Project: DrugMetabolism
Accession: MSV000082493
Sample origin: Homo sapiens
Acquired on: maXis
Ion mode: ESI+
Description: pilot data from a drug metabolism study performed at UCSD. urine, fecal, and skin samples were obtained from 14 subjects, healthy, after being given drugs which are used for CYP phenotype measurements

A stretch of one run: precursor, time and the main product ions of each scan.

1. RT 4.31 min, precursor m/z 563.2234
```
1. 221.003|0.066
2. 223.031|0.100
3. 324.095|0.056
4. 387.191|1.000
5. 387.236|0.101
6. 388.194|0.238
7. 403.178|0.103
8. 439.139|0.060
9. 459.499|0.060
10. 563.220|0.281
```

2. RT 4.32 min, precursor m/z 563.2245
```
1. 201.125|0.089
2. 269.158|0.086
3. 329.177|0.078
4. 343.204|0.091
5. 387.187|1.000
6. 388.193|0.139
7. 481.190|0.086
8. 504.140|0.089
9. 560.138|0.111
10. 563.226|0.220
```

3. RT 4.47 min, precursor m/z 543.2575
```
1. 181.015|0.082
2. 199.017|0.063
3. 291.125|0.033
4. 350.221|0.040
5. 364.806|0.034
6. 367.224|0.602
7. 368.229|0.167
8. 541.237|0.046
9. 541.346|0.033
10. 543.261|1.000
```

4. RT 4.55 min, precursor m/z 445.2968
```
1. 159.117|0.154
2. 176.989|0.133
3. 271.203|1.000
4. 273.063|0.100
5. 300.093|0.103
6. 344.184|0.125
7. 370.236|0.100
8. 371.242|0.103
9. 381.938|0.144
10. 445.302|0.528
```

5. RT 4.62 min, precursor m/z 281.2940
```
1. 81.070|0.108
2. 139.115|0.058
3. 179.143|0.051
4. 196.066|0.053
5. 213.971|0.062
6. 243.146|0.049
7. 281.295|1.000
```

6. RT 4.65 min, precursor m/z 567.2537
```
1. 236.076|0.083
2. 281.293|0.078
3. 391.225|1.000
4. 392.223|0.131
5. 399.767|0.083
6. 417.266|0.090
7. 466.843|0.085
8. 471.113|0.094
9. 565.583|0.094
10. 567.254|0.290
```

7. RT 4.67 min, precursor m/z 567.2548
```
1. 251.076|0.113
2. 300.265|0.096
3. 310.308|0.128
4. 313.271|0.104
5. 391.221|1.000
6. 392.223|0.316
7. 473.237|0.133
8. 535.190|0.120
9. 549.251|0.087
10. 567.252|0.330
```

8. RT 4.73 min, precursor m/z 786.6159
```
1. 184.072|1.000
2. 192.109|0.094
3. 338.274|0.131
4. 415.196|0.091
5. 483.229|0.091
6. 485.062|0.151
7. 512.816|0.097
8. 721.045|0.101
9. 723.110|0.114
10. 743.144|0.094
```

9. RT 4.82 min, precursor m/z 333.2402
```
1. 196.870|0.087
2. 203.189|0.066
3. 205.192|0.095
4. 240.266|0.107
5. 256.090|0.072
6. 273.163|0.093
7. 304.866|0.075
8. 311.833|0.064
9. 331.231|0.121
10. 333.239|1.000
```

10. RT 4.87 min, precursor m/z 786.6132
```
1. 124.997|0.077
2. 184.072|1.000
3. 185.073|0.053
4. 335.199|0.057
5. 345.053|0.055
6. 393.743|0.068
7. 467.181|0.068
8. 473.172|0.062
9. 663.164|0.076
10. 724.697|0.055
```

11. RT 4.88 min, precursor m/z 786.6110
```
1. 184.073|1.000
2. 185.075|0.274
3. 320.226|0.069
4. 455.077|0.065
5. 567.719|0.067
6. 574.455|0.069
7. 579.201|0.069
8. 644.688|0.058
9. 729.186|0.075
10. 786.601|0.369
```

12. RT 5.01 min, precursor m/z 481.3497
```
1. 80.950|0.147
2. 245.233|0.093
3. 273.227|0.109
4. 281.250|0.091
5. 337.232|0.115
6. 339.253|0.158
7. 423.343|0.129
8. 479.292|0.088
9. 479.378|0.314
10. 481.351|1.000
```

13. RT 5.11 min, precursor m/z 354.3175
```
1. 77.006|0.321
2. 147.081|0.192
3. 313.294|0.454
4. 331.302|1.000
5. 332.301|0.241
6. 333.302|0.144
7. 335.292|0.126
8. 349.317|0.174
9. 352.319|0.192
10. 354.312|0.338
```

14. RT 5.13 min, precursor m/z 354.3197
```
1. 77.006|0.324
2. 110.978|0.159
3. 127.091|0.147
4. 129.073|0.165
5. 131.087|0.233
6. 313.292|0.251
7. 331.299|1.000
8. 332.312|0.404
9. 333.302|0.130
10. 335.289|0.127
```

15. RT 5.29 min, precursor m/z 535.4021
```
1. 181.128|0.169
2. 282.277|0.201
3. 339.248|0.630
4. 340.253|0.351
5. 379.287|0.198
6. 391.362|0.160
7. 501.359|0.154
8. 521.420|0.179
9. 533.385|0.589
10. 535.394|1.000
```

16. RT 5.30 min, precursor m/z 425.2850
```
1. 109.102|0.051
2. 128.954|0.074
3. 223.217|0.063
4. 259.147|0.070
5. 285.221|0.072
6. 306.220|0.063
7. 379.345|0.051
8. 387.322|0.143
9. 388.328|0.089
10. 425.286|1.000
```

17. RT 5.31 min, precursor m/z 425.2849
```
1. 133.975|0.109
2. 276.248|0.120
3. 377.337|0.136
4. 387.269|0.098
5. 387.325|0.122
6. 404.367|0.093
7. 405.337|0.141
8. 423.015|0.096
9. 423.286|0.154
10. 425.284|1.000
```

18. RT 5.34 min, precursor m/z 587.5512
```
1. 139.107|0.091
2. 181.028|0.100
3. 183.023|0.127
4. 244.007|0.103
5. 264.236|0.096
6. 299.140|0.203
7. 545.464|0.093
8. 566.392|0.096
9. 585.414|0.137
10. 587.555|1.000
```

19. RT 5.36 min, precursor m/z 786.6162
```
1. 184.073|1.000
2. 185.078|0.084
3. 383.248|0.045
```

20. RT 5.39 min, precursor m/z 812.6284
```
1. 169.032|0.039
2. 184.072|1.000
3. 185.072|0.102
4. 186.081|0.036
5. 315.172|0.035
6. 504.457|0.035
7. 673.109|0.037
8. 778.471|0.036
9. 808.592|0.082
10. 812.619|0.322
```

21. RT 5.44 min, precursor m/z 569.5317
```
1. 283.288|0.033
2. 300.323|0.033
3. 327.337|0.030
4. 328.347|0.034
5. 535.331|0.092
6. 551.528|0.073
7. 552.524|0.029
8. 566.374|0.027
9. 567.377|0.039
10. 569.532|1.000
```

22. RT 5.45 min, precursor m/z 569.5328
```
1. 111.080|0.164
2. 282.299|0.224
3. 299.306|0.172
4. 313.166|0.109
5. 339.230|0.139
6. 364.344|0.104
7. 535.331|0.312
8. 536.331|0.107
9. 549.456|0.260
10. 569.536|1.000
```

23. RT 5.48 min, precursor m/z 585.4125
```
1. 174.995|0.108
2. 224.987|0.110
3. 279.203|0.110
4. 299.143|0.123
5. 319.269|0.110
6. 337.238|0.160
7. 361.232|1.000
8. 362.230|0.197
9. 583.266|0.163
10. 585.412|0.884
```

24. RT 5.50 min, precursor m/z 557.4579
```
1. 149.131|0.070
2. 223.079|0.079
3. 253.193|0.072
4. 277.133|0.106
5. 293.260|0.081
6. 395.049|0.079
7. 437.337|0.079
8. 464.387|0.082
9. 543.405|0.072
10. 557.462|1.000
```

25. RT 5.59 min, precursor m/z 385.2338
```
1. 85.084|0.390
2. 113.132|0.260
3. 154.071|0.270
4. 255.845|0.310
5. 263.884|0.340
6. 338.348|0.690
7. 363.273|0.270
8. 383.173|0.490
9. 383.274|0.390
10. 383.321|1.000
```

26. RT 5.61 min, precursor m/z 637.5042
```
1. 284.822|0.096
2. 382.272|0.100
3. 412.187|0.152
4. 519.258|0.105
5. 590.375|0.100
6. 600.360|0.150
7. 634.463|0.107
8. 635.493|0.386
9. 635.551|0.100
10. 637.498|1.000
```

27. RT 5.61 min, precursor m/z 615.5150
```
1. 111.118|0.260
2. 198.857|0.112
3. 222.776|0.154
4. 257.101|0.121
5. 263.234|0.205
6. 279.238|0.115
7. 281.249|0.118
8. 335.220|0.199
9. 530.201|0.166
10. 613.450|1.000
```

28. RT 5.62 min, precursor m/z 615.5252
```
1. 123.118|0.289
2. 279.238|0.249
3. 281.250|0.439
4. 295.229|0.362
5. 299.254|0.882
6. 321.242|0.267
7. 335.217|0.335
8. 337.243|0.516
9. 475.377|0.226
10. 613.439|1.000
```

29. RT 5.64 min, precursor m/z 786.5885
```
1. 124.999|0.037
2. 184.073|1.000
3. 185.075|0.072
4. 615.460|0.034
5. 617.481|0.037
```

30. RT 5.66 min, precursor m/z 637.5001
```
1. 117.094|0.058
2. 162.040|0.055
3. 162.904|0.068
4. 331.149|0.055
5. 334.179|0.073
6. 359.262|0.099
7. 390.208|0.063
8. 634.468|0.089
9. 635.481|0.219
10. 637.502|1.000
```

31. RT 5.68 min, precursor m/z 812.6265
```
1. 124.996|0.043
2. 184.072|1.000
3. 185.075|0.057
4. 365.204|0.040
5. 477.394|0.043
6. 594.523|0.048
7. 613.450|0.050
8. 742.464|0.040
9. 808.596|0.053
10. 810.614|0.079
```

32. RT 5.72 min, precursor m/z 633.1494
```
1. 140.068|0.039
2. 225.066|0.040
3. 281.049|0.056
4. 355.051|0.082
5. 356.069|0.072
6. 357.069|0.041
7. 372.109|0.053
8. 373.091|0.090
9. 374.102|0.040
10. 633.152|1.000
```

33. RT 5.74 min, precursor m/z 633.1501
```
1. 224.068|0.042
2. 332.105|0.035
3. 355.066|0.069
4. 357.065|0.107
5. 360.032|0.032
6. 372.108|0.052
7. 373.091|0.079
8. 601.369|0.036
9. 631.449|0.045
10. 633.151|1.000
```

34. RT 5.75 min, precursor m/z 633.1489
```
1. 331.103|0.273
2. 344.102|0.200
3. 345.105|0.103
4. 349.206|0.105
5. 357.069|0.130
6. 630.243|0.225
7. 630.583|0.121
8. 631.246|0.107
9. 631.454|0.176
10. 633.155|1.000
```

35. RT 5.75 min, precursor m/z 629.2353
```
1. 285.010|0.105
2. 299.060|0.065
3. 331.102|1.000
4. 332.109|0.198
5. 343.099|0.367
6. 355.061|0.168
7. 371.104|0.170
8. 372.103|0.061
9. 373.106|0.065
10. 629.234|0.346
```

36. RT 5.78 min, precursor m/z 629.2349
```
1. 138.009|0.036
2. 287.163|0.036
3. 331.101|1.000
4. 332.106|0.092
5. 343.102|0.239
6. 344.104|0.073
7. 347.123|0.033
8. 527.301|0.034
9. 627.453|0.069
10. 629.233|0.390
```

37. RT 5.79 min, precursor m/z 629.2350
```
1. 252.090|0.036
2. 321.137|0.046
3. 331.102|1.000
4. 332.107|0.207
5. 337.163|0.049
6. 343.104|0.240
7. 344.106|0.137
8. 455.349|0.036
9. 627.438|0.042
10. 629.235|0.620
```

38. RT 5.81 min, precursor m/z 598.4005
```
1. 279.226|0.430
2. 391.359|0.708
3. 405.370|0.512
4. 463.377|0.320
5. 559.471|0.857
6. 560.476|0.563
7. 561.483|0.488
8. 577.485|1.000
9. 579.495|0.425
10. 598.394|0.435
```

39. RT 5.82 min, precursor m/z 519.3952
```
1. 152.195|0.100
2. 239.163|1.000
3. 240.160|0.156
4. 277.248|0.107
5. 303.225|0.109
6. 401.263|0.145
7. 485.392|0.123
8. 487.413|0.114
9. 503.417|0.145
10. 504.418|0.109
```

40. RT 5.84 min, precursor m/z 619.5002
```
1. 337.235|0.139
2. 338.236|0.045
3. 339.247|0.189
4. 340.252|0.036
5. 540.005|0.077
6. 617.475|1.000
```

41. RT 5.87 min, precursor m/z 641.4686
```
1. 303.201|0.117
2. 347.075|0.163
3. 361.231|0.596
4. 362.241|0.137
5. 389.221|0.134
6. 402.212|0.114
7. 435.805|0.117
8. 639.397|0.130
9. 639.465|0.401
10. 641.470|1.000
```

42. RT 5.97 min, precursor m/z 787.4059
```
1. 184.072|1.000
2. 185.073|0.086
3. 281.107|0.050
4. 337.230|0.048
5. 339.250|0.142
6. 617.480|0.115
7. 618.486|0.105
8. 619.488|0.662
9. 620.502|0.137
10. 621.502|0.086
```

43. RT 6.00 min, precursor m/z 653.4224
```
1. 263.231|0.172
2. 281.248|0.138
3. 373.184|0.295
4. 391.198|1.000
5. 392.198|0.151
6. 393.195|0.344
7. 449.003|0.140
8. 545.505|0.118
9. 619.427|0.116
10. 651.422|0.140
```

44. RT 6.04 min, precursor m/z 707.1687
```
1. 355.070|0.053
2. 357.064|0.037
3. 358.071|0.023
4. 359.024|0.037
5. 371.105|0.030
6. 372.102|0.062
7. 374.107|0.027
8. 431.088|0.031
9. 447.113|0.036
10. 707.172|1.000
```

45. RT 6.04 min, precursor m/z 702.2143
```
1. 281.049|0.681
2. 342.017|0.505
3. 355.070|1.000
4. 356.066|0.755
5. 371.106|0.882
6. 372.096|0.588
7. 429.076|0.510
8. 445.121|0.490
9. 663.460|0.843
10. 664.448|0.579
```

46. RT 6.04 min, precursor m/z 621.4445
```
1. 337.237|0.040
2. 339.250|0.190
3. 340.254|0.040
4. 413.972|0.030
5. 477.999|0.039
6. 540.001|0.087
7. 558.006|0.037
8. 618.480|0.036
9. 619.493|1.000
```

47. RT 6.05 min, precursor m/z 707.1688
```
1. 223.066|0.045
2. 299.067|0.036
3. 355.070|0.034
4. 357.063|0.027
5. 358.068|0.025
6. 371.102|0.036
7. 372.095|0.037
8. 373.106|0.050
9. 447.128|0.035
10. 707.171|1.000
```

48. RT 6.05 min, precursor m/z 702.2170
```
1. 223.063|0.636
2. 299.063|0.350
3. 355.070|1.000
4. 371.102|0.983
5. 372.101|0.460
6. 429.085|0.483
7. 445.088|0.353
8. 445.115|0.325
9. 663.448|0.557
10. 664.464|0.362
```

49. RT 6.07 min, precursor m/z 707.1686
```
1. 167.054|0.042
2. 223.071|0.051
3. 225.056|0.038
4. 281.060|0.044
5. 371.108|0.075
6. 373.097|0.038
7. 374.103|0.049
8. 636.623|0.040
9. 641.465|0.043
10. 707.164|1.000
```

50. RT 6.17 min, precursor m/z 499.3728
```
1. 80.949|0.182
2. 193.079|0.090
3. 284.820|0.090
4. 317.204|0.090
5. 381.298|0.099
6. 434.238|0.096
7. 468.427|0.143
8. 476.401|0.131
9. 481.407|0.146
10. 499.378|1.000
```

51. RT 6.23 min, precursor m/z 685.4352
```
1. 101.061|0.107
2. 278.921|0.102
3. 286.846|0.093
4. 381.000|0.096
5. 395.228|0.093
6. 622.550|0.138
7. 630.796|0.102
8. 637.892|0.096
9. 647.439|0.136
10. 685.442|1.000
```

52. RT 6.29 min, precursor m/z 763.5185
```
1. 101.071|1.000
2. 102.074|0.133
3. 184.073|0.583
4. 403.754|0.097
5. 408.093|0.092
6. 479.004|0.097
7. 513.311|0.108
8. 566.991|0.092
9. 714.943|0.111
10. 760.589|0.286
```

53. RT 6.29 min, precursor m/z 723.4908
```
1. 495.264|0.042
2. 551.320|0.066
3. 607.391|0.043
4. 663.455|0.107
5. 663.524|0.033
6. 664.468|0.055
7. 685.359|0.049
8. 685.438|1.000
9. 686.440|0.300
10. 687.451|0.067
```

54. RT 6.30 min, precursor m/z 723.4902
```
1. 495.260|0.044
2. 551.331|0.043
3. 607.402|0.038
4. 608.398|0.062
5. 663.458|0.108
6. 664.457|0.055
7. 685.437|1.000
8. 686.442|0.290
9. 687.442|0.065
```

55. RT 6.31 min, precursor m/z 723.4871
```
1. 439.199|0.039
2. 495.268|0.080
3. 551.331|0.063
4. 552.326|0.054
5. 607.394|0.068
6. 663.456|0.192
7. 664.459|0.056
8. 685.436|1.000
9. 686.438|0.270
10. 687.437|0.050
```

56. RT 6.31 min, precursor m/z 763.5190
```
1. 101.070|1.000
2. 184.074|0.610
3. 287.837|0.106
4. 525.805|0.119
5. 596.849|0.152
6. 649.449|0.126
7. 685.858|0.119
8. 698.846|0.135
9. 760.599|0.232
10. 761.586|0.226
```

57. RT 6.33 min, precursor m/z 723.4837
```
1. 495.265|0.049
2. 551.328|0.045
3. 608.393|0.036
4. 663.456|0.140
5. 664.460|0.055
6. 685.347|0.032
7. 685.435|1.000
8. 686.437|0.340
```

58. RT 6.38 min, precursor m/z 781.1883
```
1. 167.052|0.165
2. 184.072|0.220
3. 356.066|0.160
4. 357.070|0.165
5. 371.102|0.153
6. 372.067|0.094
7. 373.102|0.160
8. 778.534|0.128
9. 779.009|0.126
10. 781.189|1.000
```

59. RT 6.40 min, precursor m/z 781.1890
```
1. 223.067|0.085
2. 300.058|0.055
3. 301.065|0.052
4. 356.073|0.052
5. 371.098|0.084
6. 372.101|0.052
7. 373.101|0.062
8. 445.121|0.059
9. 447.104|0.045
10. 781.188|1.000
```

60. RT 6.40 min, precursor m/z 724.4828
```
1. 439.203|0.038
2. 495.266|0.046
3. 551.331|0.060
4. 607.396|0.076
5. 663.454|0.117
6. 664.463|0.104
7. 685.438|1.000
8. 686.437|0.324
9. 687.447|0.075
```

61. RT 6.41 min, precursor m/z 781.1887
```
1. 184.074|0.083
2. 299.053|0.050
3. 355.067|0.034
4. 356.070|0.048
5. 357.062|0.089
6. 371.099|0.080
7. 372.103|0.050
8. 446.115|0.032
9. 522.147|0.034
10. 781.189|1.000
```

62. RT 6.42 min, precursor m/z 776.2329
```
1. 225.041|0.417
2. 297.084|0.360
3. 299.059|0.339
4. 355.070|1.000
5. 356.067|0.364
6. 359.021|0.449
7. 371.095|0.852
8. 372.105|0.526
9. 373.102|0.491
10. 445.126|0.650
```

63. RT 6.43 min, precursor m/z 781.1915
```
1. 184.071|0.119
2. 355.068|0.110
3. 357.061|0.060
4. 371.102|0.116
5. 372.103|0.059
6. 373.098|0.053
7. 429.082|0.055
8. 431.086|0.076
9. 445.097|0.054
10. 781.193|1.000
```

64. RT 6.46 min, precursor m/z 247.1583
```
1. 124.086|1.000
2. 125.087|0.115
3. 165.112|0.047
4. 165.961|0.069
5. 181.973|0.075
6. 189.047|0.059
7. 189.113|0.049
8. 206.136|0.146
9. 212.047|0.049
10. 236.892|0.045
```

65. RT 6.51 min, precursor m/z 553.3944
```
1. 80.947|0.058
2. 297.107|0.067
3. 298.343|0.062
4. 459.429|0.065
5. 495.226|0.061
6. 548.481|0.067
7. 550.634|1.000
8. 551.365|0.091
9. 551.633|0.352
10. 553.394|0.157
```

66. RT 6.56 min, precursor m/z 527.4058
```
1. 123.117|0.080
2. 136.039|0.080
3. 190.900|0.137
4. 224.021|0.085
5. 247.167|0.108
6. 277.289|0.085
7. 471.469|0.085
8. 474.479|0.095
9. 525.172|0.085
10. 527.404|1.000
```

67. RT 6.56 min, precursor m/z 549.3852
```
1. 80.949|0.758
2. 124.125|0.613
3. 148.939|0.533
4. 158.965|0.533
5. 227.003|0.500
6. 278.240|0.613
7. 295.270|0.791
8. 298.341|1.000
9. 361.787|0.548
10. 381.152|0.613
```

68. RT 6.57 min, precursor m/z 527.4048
```
1. 111.117|0.084
2. 190.904|0.229
3. 260.820|0.080
4. 286.839|0.088
5. 336.147|0.080
6. 359.120|0.094
7. 379.242|0.116
8. 412.951|0.086
9. 525.439|0.139
10. 527.405|1.000
```

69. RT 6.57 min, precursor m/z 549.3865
```
1. 107.970|0.271
2. 138.905|0.276
3. 236.979|0.282
4. 259.974|0.194
5. 273.138|0.200
6. 320.855|0.200
7. 321.006|0.188
8. 403.292|0.259
9. 547.468|0.688
10. 549.389|1.000
```

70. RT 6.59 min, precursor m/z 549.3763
```
1. 80.951|0.363
2. 189.050|0.413
3. 228.965|0.387
4. 229.192|0.375
5. 259.040|0.425
6. 295.272|0.413
7. 298.344|1.000
8. 347.177|0.375
9. 369.761|0.350
10. 434.365|0.400
```

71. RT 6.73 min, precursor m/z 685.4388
```
1. 131.977|0.056
2. 276.813|0.049
3. 330.839|0.062
4. 343.212|0.058
5. 352.743|0.061
6. 483.659|0.053
7. 521.006|0.055
8. 599.540|0.053
9. 646.922|0.058
10. 685.436|1.000
```

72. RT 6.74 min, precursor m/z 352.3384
```
1. 75.027|0.196
2. 80.949|0.141
3. 91.058|0.151
4. 99.063|0.151
5. 127.090|0.123
6. 193.776|0.103
7. 329.323|1.000
8. 330.331|0.107
9. 339.154|0.097
10. 352.343|0.368
```

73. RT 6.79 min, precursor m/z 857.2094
```
1. 319.219|0.169
2. 335.820|0.200
3. 355.013|0.169
4. 357.071|0.138
5. 373.096|0.172
6. 409.967|0.124
7. 446.122|0.145
8. 559.215|0.124
9. 855.215|1.000
10. 857.209|0.810
```

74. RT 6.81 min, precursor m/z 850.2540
```
1. 223.061|0.388
2. 225.048|0.200
3. 266.996|0.194
4. 299.064|0.194
5. 355.070|0.951
6. 356.064|0.281
7. 357.064|0.223
8. 371.104|1.000
9. 372.103|0.264
10. 430.108|0.252
```

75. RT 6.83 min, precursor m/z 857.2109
```
1. 244.843|0.108
2. 357.067|0.128
3. 425.109|0.125
4. 446.118|0.168
5. 482.846|0.117
6. 633.337|0.114
7. 678.281|0.123
8. 853.637|0.111
9. 855.210|0.832
10. 857.221|1.000
```

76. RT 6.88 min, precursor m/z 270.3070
```
1. 80.950|0.325
2. 134.998|0.299
3. 156.996|0.377
4. 185.010|0.247
5. 186.221|1.000
6. 191.989|0.273
7. 195.069|0.221
8. 233.065|0.416
9. 268.257|0.325
```

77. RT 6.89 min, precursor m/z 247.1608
```
1. 80.949|0.115
2. 82.928|0.051
3. 124.087|1.000
4. 125.090|0.143
5. 131.938|0.047
6. 149.088|0.060
7. 163.966|0.051
8. 199.115|0.048
9. 206.136|0.070
10. 207.137|0.048
```

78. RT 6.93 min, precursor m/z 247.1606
```
1. 80.950|0.186
2. 123.997|0.068
3. 124.086|1.000
4. 125.092|0.073
5. 148.093|0.063
6. 165.112|0.045
7. 188.041|0.040
8. 200.125|0.041
9. 205.959|0.043
10. 247.160|0.156
```

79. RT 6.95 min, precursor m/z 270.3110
```
1. 80.949|0.136
2. 172.986|0.057
3. 184.202|0.036
4. 212.959|0.037
5. 254.247|0.047
6. 265.068|0.047
7. 270.315|1.000
```

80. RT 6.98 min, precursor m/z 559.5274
```
1. 80.951|1.000
2. 90.977|0.564
3. 123.016|0.532
4. 193.079|0.903
5. 256.816|0.613
6. 323.010|0.629
7. 328.278|0.548
8. 369.193|0.597
9. 516.075|0.758
10. 549.635|0.580
```

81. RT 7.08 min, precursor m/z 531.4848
```
1. 107.967|0.075
2. 158.960|0.072
3. 178.011|0.042
4. 196.867|0.113
5. 198.860|0.104
6. 245.859|0.071
7. 247.099|0.045
8. 280.896|0.037
9. 364.777|0.047
10. 531.492|1.000
```

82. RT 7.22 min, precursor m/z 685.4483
```
1. 215.125|0.065
2. 310.868|0.071
3. 334.836|0.062
4. 343.238|0.089
5. 358.080|0.068
6. 641.190|0.067
7. 650.407|0.061
8. 664.057|0.077
9. 683.533|0.061
10. 685.439|1.000
```

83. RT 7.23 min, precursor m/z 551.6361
```
1. 80.947|0.217
2. 123.004|0.103
3. 142.938|0.108
4. 158.968|0.093
5. 251.141|0.101
6. 259.118|0.093
7. 296.330|0.093
8. 298.344|0.274
9. 400.966|0.096
10. 551.632|1.000
```

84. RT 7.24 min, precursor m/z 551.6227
```
1. 136.047|0.330
2. 140.065|0.278
3. 142.936|1.000
4. 158.966|0.513
5. 256.824|0.304
6. 260.949|0.357
7. 369.169|0.330
8. 383.809|0.287
9. 511.288|0.296
10. 513.302|0.313
```

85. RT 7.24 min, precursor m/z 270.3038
```
1. 146.143|0.784
2. 158.033|0.892
3. 186.220|0.649
4. 187.219|1.000
5. 210.889|0.892
```

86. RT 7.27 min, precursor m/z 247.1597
```
1. 80.947|0.086
2. 124.000|0.065
3. 124.088|1.000
4. 125.088|0.049
5. 129.942|0.087
6. 144.001|0.054
7. 148.085|0.146
8. 165.113|0.181
9. 189.117|0.079
10. 206.136|0.166
```

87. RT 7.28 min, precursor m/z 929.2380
```
1. 227.981|0.419
2. 265.959|0.488
3. 371.108|1.000
4. 372.095|0.477
5. 373.090|0.721
6. 407.797|0.430
7. 592.624|0.535
8. 694.969|0.442
9. 762.887|0.512
10. 925.274|0.430
```

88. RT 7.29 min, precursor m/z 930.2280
```
1. 349.876|0.225
2. 372.734|0.266
3. 437.190|0.353
4. 460.794|0.220
5. 461.028|0.214
6. 526.993|0.208
7. 557.047|0.220
8. 701.839|0.260
9. 927.426|0.231
10. 930.241|1.000
```

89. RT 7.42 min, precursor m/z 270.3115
```
1. 88.076|0.090
2. 100.077|0.129
3. 102.129|0.044
4. 124.081|0.077
5. 186.221|0.110
6. 254.246|0.068
7. 270.312|1.000
```

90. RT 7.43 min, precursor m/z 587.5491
```
1. 221.920|0.052
2. 227.958|0.052
3. 318.909|0.052
4. 338.862|0.052
5. 385.898|0.062
6. 450.918|0.079
7. 530.741|0.059
8. 569.329|0.052
9. 585.456|0.085
10. 587.555|1.000
```

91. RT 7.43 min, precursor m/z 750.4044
```
1. 200.954|0.106
2. 289.243|0.068
3. 420.884|0.090
4. 492.724|0.068
5. 553.806|0.070
6. 693.346|0.101
7. 709.379|1.000
8. 710.325|0.075
9. 710.380|0.301
10. 711.384|0.304
```

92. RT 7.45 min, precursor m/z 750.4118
```
1. 216.921|0.157
2. 226.950|0.323
3. 264.841|0.139
4. 387.200|0.177
5. 681.900|0.136
6. 709.387|1.000
7. 710.395|0.435
8. 711.376|0.343
9. 712.384|0.172
10. 713.495|0.157
```

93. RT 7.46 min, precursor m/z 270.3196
```
1. 98.095|0.061
2. 186.221|0.116
3. 189.018|0.081
4. 193.156|0.071
5. 268.125|0.053
6. 270.316|1.000
```

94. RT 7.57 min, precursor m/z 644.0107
```
1. 113.966|0.073
2. 186.987|0.120
3. 272.893|0.064
4. 290.928|0.098
5. 433.227|0.112
6. 436.813|0.081
7. 443.879|0.062
8. 545.695|0.064
9. 587.151|0.067
10. 644.009|1.000
```
